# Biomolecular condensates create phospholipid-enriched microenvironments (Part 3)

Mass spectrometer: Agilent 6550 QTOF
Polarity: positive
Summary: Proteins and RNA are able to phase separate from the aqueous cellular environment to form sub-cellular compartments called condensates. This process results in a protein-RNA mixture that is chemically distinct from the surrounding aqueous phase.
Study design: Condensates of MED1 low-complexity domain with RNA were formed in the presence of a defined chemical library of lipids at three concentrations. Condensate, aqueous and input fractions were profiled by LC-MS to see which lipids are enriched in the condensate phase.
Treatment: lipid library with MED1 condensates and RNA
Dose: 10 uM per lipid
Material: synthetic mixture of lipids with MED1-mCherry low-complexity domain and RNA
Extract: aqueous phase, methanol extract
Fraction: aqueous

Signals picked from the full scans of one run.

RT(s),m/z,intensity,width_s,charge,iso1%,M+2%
510,281.175,8.2e3,11,-,-,-
510,194.080,7.7e3,7,-,-,-
510,325.310,7.7e3,8,-,-,-
510,373.308,7.4e3,8,-,-,-
510,331.223,7.3e3,7,-,-,-
510,387.322,7.2e3,4,-,-,-
510,272.225,7.0e3,4,-,-,-
511,200.053,3.1e4,13,-,-,-
511,185.092,2.4e4,11,-,-,-
511,309.205,1.4e4,31,-,-,-
511,355.323,1.2e4,5,-,-,-
511,155.081,1.2e4,11,-,-,-
511,279.194,9.5e3,10,-,-,-
511,291.159,8.9e3,5,-,-,-
511,318.087,8.4e3,8,-,-,-
511,228.232,7.8e3,7,-,-,-
512,357.237,2.0e4,22,-,-,-
512,276.161,1.2e4,48,-,-,-
512,250.181,1.2e4,71,-,-,-
512,267.159,1.0e4,68,-,-,-
512,383.357,8.8e3,8,-,-,-
512,215.168,8.5e3,7,-,-,-
512,289.142,7.6e3,8,-,-,-
512,834.659,7.5e3,5,-,-,-
512,349.306,7.5e3,6,-,-,-
513,701.394,2.7e4,12,1,35,-
513,194.117,8.4e3,7,-,-,-
513,483.414,7.9e3,9,-,-,-
513,171.112,7.8e3,8,-,-,-
513,534.054,7.2e3,4,-,-,-
514,206.078,1.4e4,25,-,-,-
514,372.312,8.6e3,15,-,-,-
515,146.045,1.9e4,10,-,-,-
515,237.184,1.1e4,22,-,-,-
516,185.125,1.0e4,63,-,-,-
517,129.066,2.3e4,24,-,-,-
517,342.229,1.5e4,83,-,-,-
517,255.194,1.4e4,77,-,-,-
517,257.211,1.4e4,79,-,-,-
517,265.253,1.1e4,72,-,-,-
